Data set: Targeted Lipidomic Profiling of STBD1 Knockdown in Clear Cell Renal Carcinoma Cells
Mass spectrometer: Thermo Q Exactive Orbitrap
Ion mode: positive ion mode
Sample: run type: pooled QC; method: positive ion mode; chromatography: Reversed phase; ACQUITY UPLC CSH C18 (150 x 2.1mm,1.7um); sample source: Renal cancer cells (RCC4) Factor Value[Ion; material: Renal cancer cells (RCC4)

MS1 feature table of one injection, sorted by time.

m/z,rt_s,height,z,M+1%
931.8473,998,3.5e5,-,-
482.4056,998,2.6e5,-,-
992.8642,998,2.4e5,1,63
924.7466,998,2.0e5,-,-
602.5229,998,1.6e5,-,-
468.3901,998,1.2e5,-,-
554.5875,998,9.6e4,-,-
283.2629,998,7.5e4,-,-
302.3051,998,7.3e4,-,-
915.7777,999,5.0e5,1,47
858.7916,1001,3.0e5,-,-
454.2322,1001,1.1e5,-,-
288.9217,1001,9.3e4,-,-
1040.0705,1002,9.7e4,-,-
355.2843,1002,7.5e4,-,-
298.2455,1002,5.8e4,-,-
959.8043,1004,8.5e5,1,70
985.8198,1004,8.5e5,1,68
921.7884,1004,7.1e5,1,59
591.5349,1004,4.6e5,1,44
565.5192,1004,3.6e5,1,35
1011.8357,1004,2.8e5,-,-
526.2929,1004,1.9e5,-,-
1009.8899,1004,1.4e5,-,-
226.9512,1004,1.3e5,-,-
283.2266,1004,9.1e4,-,-
997.8951,1004,6.7e4,-,-
839.7468,1006,7.8e5,1,50
561.5244,1006,5.9e5,1,41
520.5386,1006,5.7e5,2,57
942.8485,1006,4.6e5,1,84
865.7643,1006,3.9e5,1,54
929.9849,1006,2.7e5,1,87
817.7643,1006,1.9e5,-,-
1032.8953,1006,1.8e5,-,-
962.8569,1006,6.8e4,-,-
658.5108,1006,5.8e4,-,-
1025.9278,1006,3.8e4,-,-
294.9516,1007,3.4e5,-,-
391.2844,1007,2.5e5,-,-
250.9876,1007,1.9e5,-,-
528.3087,1007,1.2e5,-,-
290.2689,1007,1.1e5,-,-
267.1953,1007,1.1e5,-,-
269.2474,1007,7.1e4,-,-
684.2034,1007,6.9e4,-,-
293.2106,1007,5.2e4,-,-
886.8216,1009,4.4e5,-,-
502.2934,1009,3.1e5,-,-
664.4577,1009,2.6e5,-,-
217.1950,1009,1.8e5,-,-
272.9693,1009,1.4e5,-,-
1041.0722,1009,9.5e4,-,-
223.1688,1009,6.6e4,-,-
680.4813,1009,6.1e4,-,-
631.5667,1010,8.3e5,1,37
925.7630,1010,5.6e5,1,37
480.3086,1010,4.1e5,-,-
968.8603,1010,2.6e5,-,-
702.5429,1010,2.3e5,-,-
438.3791,1010,2.2e5,-,-
994.8793,1010,2.0e5,-,-
502.3167,1010,1.8e5,-,-
300.1444,1010,1.7e5,-,-
1000.9271,1010,1.5e5,-,-
1014.9427,1010,1.5e5,1,100
452.3950,1010,1.1e5,-,-
488.3009,1010,1.1e5,-,-
295.2269,1010,1.0e5,-,-
424.3635,1010,9.2e4,-,-
718.7381,1010,9.0e4,-,-
694.5382,1010,8.3e4,-,-
874.8233,1010,8.3e4,-,-
394.3527,1010,7.7e4,-,-
974.9112,1012,8.2e5,1,71
934.8804,1012,7.8e5,1,56
946.8779,1012,7.6e5,1,57
895.8506,1012,7.0e5,-,-
909.8651,1012,4.3e5,-,-
848.8062,1012,4.3e5,1,54
822.7911,1012,4.3e5,1,77
900.7485,1012,3.6e5,-,-
969.0039,1012,3.2e5,-,-
339.2892,1012,2.7e5,-,-
549.5246,1012,2.6e5,-,-
339.3453,1012,1.9e5,-,-
943.8097,1012,1.8e5,1,88
522.5976,1012,1.8e5,-,-
282.2789,1012,1.6e5,-,-
496.4210,1012,1.4e5,-,-
639.5710,1012,1.2e5,-,-
965.8713,1012,1.2e5,-,-
751.5628,1012,1.1e5,-,-
265.2158,1012,1.0e5,-,-
759.2222,1012,9.6e4,-,-
483.4084,1012,9.4e4,-,-
377.3262,1012,9.4e4,-,-
383.3306,1013,3.8e5,-,-
341.3049,1013,2.3e5,-,-
746.6806,1013,1.6e5,-,-
416.2151,1013,1.3e5,-,-
256.2633,1013,1.2e5,-,-
338.0925,1013,1.1e5,-,-
241.1798,1013,6.7e4,-,-
311.2217,1013,6.3e4,-,-
961.8199,1015,3.0e5,1,70
917.7942,1015,2.8e5,1,65
987.8356,1017,2.6e5,1,69
887.8263,1017,2.4e5,-,-
226.9513,1017,1.6e5,-,-
891.7778,1017,1.3e5,-,-
832.2414,1017,4.8e4,-,-
900.8383,1017,4.3e4,-,-
923.8041,1018,8.5e5,1,69
845.7967,1018,7.0e5,1,64
1034.9106,1018,3.6e5,1,85
591.5349,1018,2.6e5,1,37
946.9174,1018,2.3e5,-,-
1013.8511,1018,2.0e5,1,66
950.8217,1018,1.7e5,-,-
593.5504,1018,1.6e5,1,53
619.5670,1018,1.5e5,-,-
565.5198,1018,1.4e5,1,47
952.8705,1018,8.6e4,-,-
926.8545,1018,8.4e4,-,-
288.9218,1018,7.5e4,-,-
228.2321,1018,5.4e4,-,-
278.8931,1018,4.8e4,-,-
298.2459,1018,4.5e4,-,-
644.4949,1018,4.2e4,-,-
1001.8400,1018,4.1e4,-,-
752.5631,1018,4.0e4,-,-
265.0034,1018,3.8e4,-,-
432.2385,1018,3.6e4,-,-
591.5706,1020,8.7e5,1,35
888.8382,1020,7.4e5,1,82
871.7728,1020,6.8e5,1,69
920.9012,1020,3.5e5,-,-
970.8783,1020,2.7e5,1,74
523.4724,1020,2.5e5,-,-
853.8425,1020,1.8e5,-,-
996.8871,1020,1.2e5,1,68
891.8552,1020,1.0e5,-,-
1060.9276,1020,9.6e4,1,82
392.2875,1020,7.9e4,-,-
445.1202,1020,6.4e4,-,-
758.2222,1020,6.3e4,-,-
766.5819,1020,5.5e4,-,-
252.2037,1020,5.1e4,-,-
665.4611,1020,5.1e4,-,-
550.4917,1020,4.9e4,-,-
761.5890,1020,4.6e4,-,-
309.2060,1020,4.5e4,-,-
975.8352,1020,3.9e4,-,-
893.7946,1021,2.1e5,1,81
929.0086,1021,1.7e5,-,-
570.4583,1021,1.5e5,-,-
871.8119,1021,6.1e4,-,-
265.2525,1021,4.1e4,-,-
352.8973,1021,4.1e4,-,-
919.8086,1023,1.2e5,-,-
615.5712,1023,9.4e4,-,-
614.4844,1023,9.0e4,-,-
974.9107,1024,4.3e5,1,55
1016.9574,1024,4.1e5,1,89
1002.9430,1024,3.0e5,1,61
914.8541,1024,2.8e5,1,77
659.5974,1024,2.8e5,-,-
730.5745,1024,1.4e5,-,-
1042.9730,1024,1.3e5,1,99
603.5713,1024,1.2e5,-,-
658.5105,1024,6.4e4,-,-
241.2161,1024,5.4e4,-,-
299.2217,1024,4.8e4,-,-
513.4192,1024,4.2e4,-,-
270.2424,1024,4.0e4,-,-
311.2578,1024,3.8e4,-,-
239.2004,1024,3.8e4,-,-
948.8926,1026,7.8e5,1,66
922.8760,1026,7.7e5,1,68
950.9098,1026,7.4e5,1,80
976.9259,1026,6.9e5,1,69
633.5819,1026,6.7e5,1,58
577.5555,1026,5.7e5,1,55
876.8386,1026,4.7e5,1,57
966.8852,1026,4.7e5,1,82
855.7779,1026,3.5e5,1,66
927.7783,1026,3.0e5,1,68
945.8246,1026,2.9e5,1,50
962.9113,1026,2.9e5,1,91
937.8930,1026,2.4e5,-,-
989.8521,1026,2.3e5,1,66
631.5658,1026,1.9e5,1,45
1028.9579,1026,1.3e5,-,-
833.7954,1026,1.3e5,-,-
923.8408,1026,1.2e5,-,-
255.2318,1026,1.1e5,-,-
253.2160,1026,9.6e4,-,-
235.2055,1026,9.3e4,-,-
314.2688,1026,8.2e4,-,-
971.8396,1026,7.7e4,-,-
281.2475,1026,7.2e4,-,-
527.4354,1026,7.1e4,-,-
263.2369,1026,7.0e4,-,-
600.4687,1026,6.9e4,-,-
439.3824,1026,5.9e4,-,-
342.3085,1026,5.6e4,-,-
314.2773,1026,5.6e4,-,-
685.2038,1026,5.1e4,-,-
276.1960,1026,4.9e4,-,-
907.2603,1026,4.8e4,-,-
228.1959,1026,4.8e4,-,-
753.6139,1026,4.7e4,-,-
265.1798,1026,4.5e4,-,-
243.1227,1026,4.4e4,-,-
833.2419,1026,4.2e4,-,-
760.2214,1026,4.1e4,-,-
239.1640,1026,3.9e4,-,-
234.2214,1026,3.9e4,-,-
213.1121,1026,3.7e4,-,-
280.2634,1026,3.6e4,-,-
551.5399,1028,7.5e5,1,37
1010.9103,1028,5.4e5,1,76
824.8068,1028,3.9e5,1,61
829.7623,1028,1.9e5,1,75
516.3327,1028,1.1e5,-,-
1024.9172,1028,7.2e4,1,69
277.2162,1028,6.9e4,-,-
902.8544,1028,6.6e4,1,89
279.1592,1028,6.2e4,-,-
313.2373,1028,5.8e4,-,-
239.1487,1028,5.7e4,-,-
488.3952,1028,4.1e4,-,-
685.5514,1028,4.0e4,-,-
477.3804,1028,3.9e4,-,-
859.9324,1029,2.2e5,1,68
1016.8700,1029,7.5e4,-,-
293.2110,1029,5.2e4,-,-
992.9010,1029,4.5e4,-,-
267.2318,1029,4.4e4,-,-
209.1537,1029,3.6e4,-,-
972.8960,1031,8.3e5,1,73
453.2290,1031,5.1e5,1,17
1036.9269,1031,4.1e5,1,82
925.8193,1031,3.3e5,1,73
1062.9429,1031,2.6e5,1,84
998.9113,1031,1.7e5,1,79
1041.8842,1031,8.2e4,-,-
1088.9584,1031,5.4e4,-,-
954.8860,1031,5.3e4,-,-
352.8977,1031,4.3e4,-,-
895.8089,1033,7.2e5,1,65
617.5872,1033,5.0e5,1,42
916.8698,1033,3.3e5,1,63
899.8036,1033,2.3e5,-,-
987.0434,1033,1.1e5,1,79
425.1976,1033,8.9e4,-,-
921.8255,1033,7.3e4,-,-
285.2425,1033,4.2e4,-,-
258.2791,1033,4.0e4,-,-
672.5261,1033,3.8e4,-,-
880.8689,1034,3.1e5,1,77
283.2632,1034,6.3e4,-,-
227.1276,1034,5.7e4,-,-
570.5478,1034,5.6e4,-,-
628.4997,1034,4.5e4,-,-
226.1801,1034,4.1e4,-,-
362.9262,1034,3.9e4,-,-
536.5772,1034,3.7e4,-,-
494.0253,1036,7.4e5,2,74
352.1083,1036,2.4e5,-,-
942.8853,1036,2.0e5,1,62
408.3686,1036,4.1e4,-,-
991.8668,1037,8.6e5,1,61
661.6130,1037,4.7e5,-,-
1018.9725,1037,4.2e5,1,60
1044.9896,1037,3.4e5,1,90
1002.9392,1037,3.1e5,1,71
1030.9738,1037,3.1e5,1,69
1004.9556,1037,2.9e5,1,69
977.9286,1037,2.7e5,-,-
968.9017,1037,2.6e5,1,85
633.5819,1037,1.7e5,-,-
1071.0060,1037,1.5e5,-,-
1056.9893,1037,1.3e5,-,-
1018.8867,1037,1.0e5,-,-
659.5968,1037,7.5e4,-,-
584.4739,1037,7.2e4,-,-
689.6439,1037,7.2e4,-,-
973.8550,1037,6.8e4,-,-
495.5305,1037,5.4e4,-,-
989.0515,1037,4.2e4,-,-
878.8543,1039,6.9e5,1,63
607.5664,1039,6.9e5,1,48
579.5713,1039,3.8e5,1,36
605.5871,1039,3.7e5,1,46
992.9557,1039,3.6e5,1,66
852.8385,1039,3.5e5,1,67
635.5974,1039,2.8e5,-,-
978.9399,1039,2.7e5,1,65
883.8089,1039,2.2e5,1,73
1038.9409,1039,2.1e5,1,83
951.9122,1039,1.9e5,-,-
904.8712,1039,1.5e5,1,75
994.9169,1039,1.0e5,1,96
858.7969,1039,1.0e5,-,-
713.2101,1039,9.6e4,-,-
551.5388,1039,8.2e4,-,-
503.3201,1039,6.5e4,-,-
663.6254,1039,6.4e4,-,-
471.4526,1039,5.6e4,-,-
227.2005,1039,4.8e4,-,-
760.5853,1041,6.3e4,-,-
715.2262,1041,5.8e4,-,-
1000.9275,1042,7.4e5,1,74
1064.9588,1042,2.9e5,1,78
979.8675,1042,2.7e5,-,-
1090.9745,1042,1.3e5,1,75
1026.9426,1042,7.4e4,1,78
369.3518,1044,8.6e5,1,31
922.8799,1044,5.3e5,1,63
953.8516,1044,1.9e5,1,67
927.8364,1044,8.0e4,1,64
918.8858,1045,7.1e5,1,71
537.5244,1045,3.7e5,1,42
563.5405,1045,2.5e5,1,39
944.9018,1045,1.6e5,1,67
285.2061,1045,4.1e4,-,-
845.9166,1047,7.0e5,1,60
849.8276,1047,6.0e5,-,-
579.5353,1047,5.3e5,1,45
1019.8982,1047,4.6e5,1,76
439.2134,1047,3.2e5,-,-
715.6600,1047,1.3e5,-,-
1099.0359,1047,1.1e5,-,-
237.2213,1047,6.7e4,-,-
596.5973,1047,6.3e4,-,-
1085.0200,1047,5.7e4,-,-
493.0175,1047,3.9e4,-,-
396.4087,1047,3.8e4,-,-
1045.9102,1047,3.7e4,-,-
1047.0039,1049,3.7e5,1,90
689.6445,1049,3.6e5,1,47
1073.0205,1049,3.5e5,1,69
1040.9571,1049,3.1e5,1,99
1032.9872,1049,2.7e5,1,67
1030.9726,1049,2.3e5,1,75
1059.0047,1049,1.9e5,1,67
661.6128,1049,1.3e5,1,52
1019.9747,1049,9.4e4,-,-
233.1899,1049,4.0e4,-,-
243.9418,1049,3.9e4,-,-
941.8514,1050,7.2e5,1,69
663.6289,1050,3.4e5,1,50
551.5038,1050,2.9e5,-,-
1020.9877,1050,2.0e5,1,64
862.8589,1050,1.7e5,-,-
906.8856,1050,1.4e5,1,60
881.8734,1050,5.2e4,-,-
1028.9589,1052,2.2e5,1,75
607.6027,1052,5.8e4,-,-
686.1990,1052,4.7e4,2,85
1002.9436,1054,8.8e5,1,72
620.6135,1054,4.0e5,-,-
1007.8987,1054,1.3e5,-,-
1066.9733,1054,1.2e5,1,71
1092.9898,1054,9.3e4,1,82
982.8862,1054,9.3e4,-,-
1351.3758,1054,4.7e4,-,-
950.9123,1055,6.2e5,1,63
946.9177,1055,5.5e5,1,69
647.6344,1055,5.1e5,-,-
537.5245,1055,2.1e5,-,-
563.5406,1055,1.0e5,1,41
591.5719,1055,8.8e4,-,-
955.8670,1055,8.0e4,-,-
972.9339,1055,7.8e4,-,-
894.8858,1057,7.4e5,-,-
621.6185,1057,5.6e5,1,42
565.5561,1057,3.6e5,1,40
1281.0538,1057,2.4e5,1,97
630.6430,1057,1.1e5,2,110
1068.9884,1057,1.0e5,1,78
1042.9744,1058,6.9e5,1,75
1021.9143,1058,4.2e5,1,63
1425.3933,1058,8.1e4,1,141
1087.0360,1058,7.6e4,1,69
1048.9313,1058,4.6e4,-,-
969.8831,1060,5.9e5,-,-
1075.0363,1060,2.5e5,1,77
691.6604,1060,2.3e5,1,55
1061.0194,1060,1.6e5,1,78
663.6291,1060,1.4e5,-,-
1035.0033,1060,1.3e5,1,56
717.6761,1060,1.3e5,-,-
934.9166,1060,1.0e5,-,-
654.6774,1060,5.4e4,2,62
890.8912,1062,2.7e5,1,61
1049.0204,1062,1.8e5,-,-
1056.9910,1062,6.5e4,-,-
